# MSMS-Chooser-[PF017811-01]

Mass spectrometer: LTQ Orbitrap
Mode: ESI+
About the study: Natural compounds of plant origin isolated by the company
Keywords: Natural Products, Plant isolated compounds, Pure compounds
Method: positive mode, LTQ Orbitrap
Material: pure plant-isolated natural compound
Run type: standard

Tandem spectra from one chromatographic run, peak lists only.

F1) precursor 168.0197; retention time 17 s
61.0112  21
62.9905  61
78.0138  100
79.0215  37
108.0164  41
134.9559  52
138.0179  26
144.9876  24
150.9508  38
152.9664  21

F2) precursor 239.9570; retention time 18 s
61.0112  61
62.0191  96
79.0218  9
109.0139  74
162.9516  47
163.9590  14
179.9538  100
180.9622  13
180.9840  12
239.9576  22

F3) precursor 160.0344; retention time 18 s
63.9983  3
65.9941  5
79.0216  79
80.0208  20
80.0250  68
81.0174  100
82.0206  63
118.0013  2

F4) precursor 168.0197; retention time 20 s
61.0113  24
62.9905  65
78.0138  100
79.0215  39
108.0163  51
134.9559  43
138.0179  27
144.9876  24
150.9508  41
152.9664  25

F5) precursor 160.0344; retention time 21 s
63.9984  4
65.9941  5
79.0216  73
80.0208  21
80.0250  63
81.0174  100
82.0206  65

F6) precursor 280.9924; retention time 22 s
101.0030  8
139.0159  10
157.0271  50
159.0067  30
196.8038  5
202.9784  100
220.9889  56

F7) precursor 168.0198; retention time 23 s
61.0113  21
62.9905  66
78.0138  100
79.0216  34
108.0164  40
134.9559  45
138.0180  21
144.9876  24
150.9509  38
152.9664  23

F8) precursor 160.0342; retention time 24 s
63.9983  4
65.9941  5
79.0216  76
80.0208  22
80.0249  62
81.0173  100
82.0206  66

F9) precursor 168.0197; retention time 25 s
61.0113  23
62.9905  65
78.0138  100
79.0215  33
108.0164  40
134.9559  42
138.0179  22
144.9876  20
150.9508  39
152.9664  24

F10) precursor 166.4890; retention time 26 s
61.0113  24
62.0191  23
62.9905  58
78.0137  100
79.0216  50
132.9604  32
134.9557  17
143.9902  22
148.9554  26
150.9707  16

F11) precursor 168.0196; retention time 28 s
61.0112  22
62.9904  64
78.0137  100
79.0215  37
108.0163  35
114.9858  18
134.9558  46
144.9875  23
150.9508  40
152.9663  22

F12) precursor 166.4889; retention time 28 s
61.0113  20
62.0190  20
62.9904  72
78.0137  100
79.0215  47
132.9606  29
134.9557  22
143.9897  22
148.9552  25
150.9512  19

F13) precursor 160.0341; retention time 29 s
63.9983  4
65.9941  5
79.0216  74
80.0208  22
80.0249  62
81.0173  100
82.0206  63

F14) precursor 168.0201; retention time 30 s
61.0114  22
62.9906  66
78.0139  100
79.0217  36
108.0166  34
114.9861  21
134.9561  39
144.9879  24
150.9511  41
152.9667  25

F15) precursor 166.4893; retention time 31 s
61.0113  20
62.0191  14
62.9906  56
78.0139  100
79.0217  46
132.9607  27
143.9897  16
148.9557  27
150.9511  16
150.9709  15

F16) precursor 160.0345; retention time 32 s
63.9985  3
65.9942  5
79.0218  71
80.0210  20
80.0252  63
81.0176  100
82.0208  66

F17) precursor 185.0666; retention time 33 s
62.0193  14
62.9907  11
65.0063  80
78.0140  33
79.0218  36
107.0527  100
124.9915  24
145.9867  17
153.9594  16
154.9936  12

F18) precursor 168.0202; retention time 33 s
61.0114  21
62.9907  65
78.0140  100
79.0218  35
108.0167  31
134.9562  41
138.0183  20
144.9880  24
150.9512  39
152.9669  27

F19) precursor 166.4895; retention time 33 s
61.0115  24
62.0194  17
62.9907  60
78.0140  100
79.0218  52
132.9610  31
143.9906  20
148.9558  18
150.9519  16
150.9715  15

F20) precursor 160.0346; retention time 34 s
63.9982  5
65.9940  5
79.0214  76
80.0207  22
80.0248  67
81.0172  100
82.0205  67

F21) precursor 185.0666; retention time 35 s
62.0190  3
62.9905  3
65.0061  31
78.0137  8
79.0215  14
107.0524  100
123.9915  3
124.9911  7
145.9868  3
153.9590  4

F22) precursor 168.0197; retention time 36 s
61.0113  21
62.9905  63
78.0138  100
79.0216  39
108.0164  36
134.9559  43
138.0179  18
144.9876  25
150.9509  41
152.9665  24

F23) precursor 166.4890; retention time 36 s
61.0113  23
62.0191  20
62.9906  53
78.0139  100
79.0216  39
132.9609  25
143.9900  18
144.9881  13
148.9560  25
150.9512  21

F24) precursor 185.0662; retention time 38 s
62.0191  8
62.9905  6
65.0061  30
78.0137  23
79.0215  26
107.0524  100
124.9911  16
145.9866  10
153.9591  9
154.9929  8

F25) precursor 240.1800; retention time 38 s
62.0189  3
84.9599  99
102.9701  10
134.9781  3
162.9731  47
179.9537  2
180.9837  100
198.9942  13
203.9996  2

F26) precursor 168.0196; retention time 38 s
61.0113  23
62.9906  61
78.0139  100
79.0216  38
108.0165  37
134.9561  43
138.0182  20
144.9878  25
150.9510  44
152.9666  24

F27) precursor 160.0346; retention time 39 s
63.9982  3
65.9939  5
79.0215  76
80.0207  20
80.0249  65
81.0172  100
82.0205  64

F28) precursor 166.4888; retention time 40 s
61.0113  22
62.0191  18
62.9905  65
78.0138  100
79.0216  53
132.9605  21
134.9559  15
148.9557  21
150.9513  23
150.9712  16

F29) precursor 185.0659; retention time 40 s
62.0191  24
62.9905  21
65.0062  31
78.0138  62
79.0216  55
107.0525  100
124.9914  47
145.9871  30
153.9588  30
154.9930  24

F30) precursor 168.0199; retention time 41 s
61.0113  22
62.9906  65
78.0139  100
79.0216  36
108.0165  29
134.9560  43
138.0181  18
144.9878  22
150.9511  41
152.9666  26

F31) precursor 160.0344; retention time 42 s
63.9983  4
65.9940  4
79.0216  72
80.0208  21
80.0250  61
81.0173  100
82.0206  61

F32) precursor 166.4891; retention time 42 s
61.0112  25
62.9905  70
78.0138  100
79.0215  53
114.9861  16
132.9606  27
134.9559  18
143.9901  23
148.9554  24
150.9508  20

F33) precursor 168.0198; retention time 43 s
61.0113  23
62.9906  69
78.0138  100
79.0216  39
108.0165  33
134.9560  48
138.0181  21
144.9877  25
150.9509  40
152.9666  27

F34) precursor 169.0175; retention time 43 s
62.9906  65
78.0139  100
79.0217  33
80.0095  45
108.0166  47
109.0147  60
134.9560  40
139.0165  56
145.9857  29
150.9510  29

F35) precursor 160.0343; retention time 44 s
63.9983  4
65.9941  4
79.0217  72
80.0209  21
80.0251  63
81.0174  100
82.0207  65

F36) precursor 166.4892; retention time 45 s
61.0113  21
62.0192  20
62.9906  60
78.0138  100
79.0217  51
132.9605  20
134.9563  18
143.9901  19
148.9557  21
150.9512  20

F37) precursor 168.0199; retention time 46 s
61.0113  24
62.9905  69
78.0138  100
79.0216  42
108.0164  41
134.9560  45
138.0179  21
144.9877  23
150.9509  46
152.9665  23

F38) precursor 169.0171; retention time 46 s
62.9904  56
64.9862  29
78.0136  100
79.0214  34
80.0094  55
108.0160  48
109.0143  92
134.9555  42
139.0161  56
150.9505  39

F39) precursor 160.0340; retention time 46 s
63.9984  4
65.9941  5
79.0217  74
80.0210  21
80.0251  68
81.0175  100
82.0207  66

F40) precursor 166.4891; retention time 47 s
61.0114  29
62.0192  21
62.9906  61
78.0139  100
79.0217  60
124.9899  21
132.9606  22
134.9562  17
148.9562  22
150.9513  27

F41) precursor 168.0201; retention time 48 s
61.0114  22
62.9906  62
78.0139  100
79.0217  35
108.0166  40
134.9561  41
138.0182  20
144.9879  21
150.9511  39
152.9668  24

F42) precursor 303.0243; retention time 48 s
61.0113  24
62.0191  95
63.0224  21
71.9297  12
137.0117  11
165.0064  48
223.9435  51
224.9458  100
225.0089  38
242.9561  16

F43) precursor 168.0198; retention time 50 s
61.0113  21
62.9906  63
78.0139  100
79.0216  39
108.0165  43
134.9561  45
138.0181  24
144.9879  24
150.9511  39
152.9667  23

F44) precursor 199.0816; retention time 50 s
57.0705  15
65.0062  100
74.0971  4
79.0218  3
121.0681  95

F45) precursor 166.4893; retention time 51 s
61.0113  17
62.0191  17
62.9906  56
78.0139  100
79.0217  50
114.9861  27
132.9607  22
134.9562  18
148.9557  15
150.9509  21

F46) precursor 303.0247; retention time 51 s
61.0113  22
62.0192  91
63.0224  27
162.9442  10
165.0065  52
223.9438  48
224.9116  12
224.9460  100
225.0092  32
242.9559  12

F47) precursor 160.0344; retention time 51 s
63.9983  4
65.9940  4
79.0216  72
80.0209  20
80.0250  67
81.0174  100
82.0207  63

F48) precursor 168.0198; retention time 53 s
61.0113  21
62.9905  64
78.0138  100
79.0216  38
108.0164  46
134.9559  42
138.0180  30
144.9877  23
150.9509  43
152.9665  24

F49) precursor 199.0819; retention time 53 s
57.0706  37
65.0061  34
79.0214  5
121.0680  100

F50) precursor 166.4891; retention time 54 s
57.0705  22
61.0113  36
62.0191  26
62.9905  60
78.0138  100
79.0215  71
114.9859  18
143.9897  18
148.9554  21
150.9507  38

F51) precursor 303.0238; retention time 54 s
61.0112  19
62.0190  100
63.0223  28
71.9297  12
165.0067  50
223.9432  54
224.9109  16
224.9451  95
225.0094  35
242.9564  15

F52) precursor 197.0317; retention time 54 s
57.0706  60
79.0215  21
107.0000  40
116.0050  100
128.0233  28
137.0286  96
146.0340  13
158.0247  17
167.0301  40
180.9664  34

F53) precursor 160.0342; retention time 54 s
63.9984  4
65.9941  5
79.0216  74
80.0209  20
80.0250  64
81.0174  100
82.0207  68
118.0016  4

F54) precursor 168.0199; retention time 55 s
61.0113  22
62.9905  63
78.0138  100
79.0216  39
108.0164  47
134.9558  45
138.0179  21
144.9876  21
150.9509  39
152.9664  25

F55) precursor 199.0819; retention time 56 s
57.0706  37
65.0062  16
79.0216  4
121.0681  100

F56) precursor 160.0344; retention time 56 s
63.9983  3
65.9941  5
79.0216  70
80.0208  21
80.0250  56
81.0174  100
82.0206  63
118.0014  3

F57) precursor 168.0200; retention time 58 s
61.0113  26
62.9906  62
78.0138  100
79.0216  36
108.0165  53
134.9560  46
138.0181  27
144.9877  20
150.9510  44
152.9666  24

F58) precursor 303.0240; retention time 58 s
61.0114  20
62.0191  89
63.0185  16
63.0224  25
71.9298  13
165.0068  46
223.9440  50
224.9453  100
225.0097  24
242.9558  15

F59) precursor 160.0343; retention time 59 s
63.9983  3
65.9941  6
79.0217  75
80.0209  22
80.0250  64
81.0174  100
82.0207  66

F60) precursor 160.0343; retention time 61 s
63.9984  4
65.9942  6
79.0217  74
80.0209  20
80.0251  69
81.0174  100
82.0207  67
118.0019  3

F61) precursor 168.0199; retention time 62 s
61.0113  21
62.9906  68
78.0139  100
79.0217  37
108.0165  59
134.9561  41
138.0181  29
144.9877  20
150.9511  41
152.9666  25

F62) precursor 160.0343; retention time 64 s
63.9983  3
65.9939  5
79.0216  68
80.0208  19
80.0249  63
81.0173  100
82.0206  67
118.0014  4

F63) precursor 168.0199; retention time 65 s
61.0113  20
62.9905  60
78.0138  100
79.0216  35
108.0164  47
134.9560  41
138.0180  31
144.9877  19
150.9509  41
152.9664  24

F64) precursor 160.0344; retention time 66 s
63.9984  5
65.9942  5
79.0216  70
80.0209  21
80.0250  63
81.0174  100
82.0207  61
118.0015  5

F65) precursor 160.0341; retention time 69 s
63.9983  5
65.9939  5
79.0215  75
80.0207  19
80.0249  65
81.0173  100
82.0205  64
118.0010  4

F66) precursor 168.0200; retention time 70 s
61.0113  20
62.9905  64
78.0138  100
79.0216  37
108.0165  58
134.9560  40
138.0181  26
144.9877  32
150.9509  47
152.9666  23

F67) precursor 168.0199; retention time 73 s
61.0114  25
62.9906  70
78.0139  100
79.0217  41
108.0165  63
134.9561  44
138.0182  35
144.9878  29
150.9512  41
152.9668  24

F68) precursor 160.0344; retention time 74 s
63.9983  3
65.9940  3
72.0812  3
79.0216  71
80.0208  20
80.0250  59
81.0174  100
82.0206  57
118.0017  4

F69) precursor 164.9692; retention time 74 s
61.0111  10
62.0191  79
79.0215  98
84.9600  34
114.9859  100
123.9912  90
134.9195  23
144.9877  40
150.9509  42
152.9302  9

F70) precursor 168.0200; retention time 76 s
61.0114  27
62.9906  68
78.0139  100
79.0217  43
108.0166  61
134.9561  47
138.0183  31
144.9880  22
150.9511  42
152.9667  25

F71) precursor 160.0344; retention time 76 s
63.9984  3
65.9941  5
79.0216  81
80.0208  26
80.0250  71
81.0174  100
82.0207  67
108.9960  2
116.0051  5
118.0015  10

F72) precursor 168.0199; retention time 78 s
61.0113  27
62.9905  54
78.0138  100
79.0216  42
108.0165  73
134.9560  42
138.0181  40
144.9876  27
150.9509  38
152.9666  24

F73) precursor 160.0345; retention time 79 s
63.9983  4
65.9940  5
72.0813  4
79.0215  75
80.0208  21
80.0249  69
81.0173  100
82.0206  68
116.0049  6
118.0013  10

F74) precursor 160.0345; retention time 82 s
65.9941  6
79.0216  69
80.0209  20
80.0250  63
81.0174  100
82.0207  67
92.0041  3
106.9999  3
116.0055  7
118.0016  8

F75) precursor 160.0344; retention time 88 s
55.9349  4
65.9942  5
79.0216  73
80.0208  26
80.0250  63
81.0174  100
82.0207  67
107.0002  4
116.0053  10
118.0011  10

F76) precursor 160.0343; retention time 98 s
55.9351  7
79.0216  70
80.0209  21
80.0250  63
81.0174  100
82.0206  60
106.9997  8
116.0050  19
117.0029  8
118.0016  13

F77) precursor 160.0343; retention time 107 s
55.9351  7
79.0216  81
80.0208  18
80.0249  60
81.0174  100
82.0207  71
106.9999  9
113.9635  6
116.0050  30
118.0015  14

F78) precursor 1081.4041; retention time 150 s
120.1542  5
431.8813  5
463.1723  6
491.1660  32
493.1859  6
551.1883  100
552.1904  10
553.2034  38
757.6741  5

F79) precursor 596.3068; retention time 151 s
201.1270  7
303.1225  100
305.1383  22
337.1648  23
423.1791  16
465.1919  6
483.2010  27
501.2103  6
533.2363  11
596.3077  9

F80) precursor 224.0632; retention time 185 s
61.0112  10
62.0191  100
71.9296  13
151.9585  8
154.9464  15
155.9745  23
156.9624  8
156.9821  9
177.9559  12
200.9720  24

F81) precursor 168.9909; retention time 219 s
64.8629  5
69.3714  7
69.8716  7
80.6081  6
91.5983  6
91.6395  7
92.8968  7
143.0111  10
147.5316  7
159.0063  100

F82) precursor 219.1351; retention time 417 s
61.0112  13
79.0219  10
133.9591  18
134.9558  100
150.9507  90
152.9664  62
168.9614  25
178.9452  62
196.9561  92
219.1365  14

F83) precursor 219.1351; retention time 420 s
79.0217  7
133.9586  16
134.9557  100
150.9508  61
152.9661  47
168.9609  25
178.9456  31
195.9613  9
196.9556  58
219.1351  18

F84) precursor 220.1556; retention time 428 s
89.9400  9
90.9482  8
134.9557  100
137.0815  14
150.9509  69
152.9667  47
168.9618  15
178.9455  40
179.0924  20
196.9564  40

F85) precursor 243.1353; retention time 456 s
56.8928  4
92.0104  8
120.0554  9
161.0824  82
179.0926  15
202.1086  100
220.1193  36
243.1352  18

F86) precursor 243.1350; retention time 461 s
120.0555  9
144.9006  7
161.0819  97
179.0928  12
180.9639  7
202.1084  100
220.1194  40
243.1349  16

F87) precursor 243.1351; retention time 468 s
83.9162  4
120.0553  10
161.0819  90
179.0929  12
202.1085  100
220.1186  30
243.1342  16

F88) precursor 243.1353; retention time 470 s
61.0671  4
64.0347  5
95.0606  6
95.8955  5
120.0557  13
161.0819  94
179.0926  10
202.1083  100
220.1189  33
243.1345  20

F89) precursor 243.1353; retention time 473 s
54.0774  4
120.0559  10
161.0819  79
179.0933  12
202.1083  100
220.1194  33
243.1357  17

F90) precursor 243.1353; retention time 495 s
75.8877  5
93.8575  5
120.0555  11
161.0820  100
169.0496  4
179.0923  11
202.1084  84
220.1187  30
243.1358  22

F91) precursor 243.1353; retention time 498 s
51.0602  5
120.0553  9
161.0820  92
179.0922  16
202.1085  100
220.1187  33
243.1351  20

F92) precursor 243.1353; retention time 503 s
52.0011  4
82.9675  4
83.0355  5
120.0553  9
161.0819  100
179.0923  10
202.1082  93
220.1188  31
243.1363  16
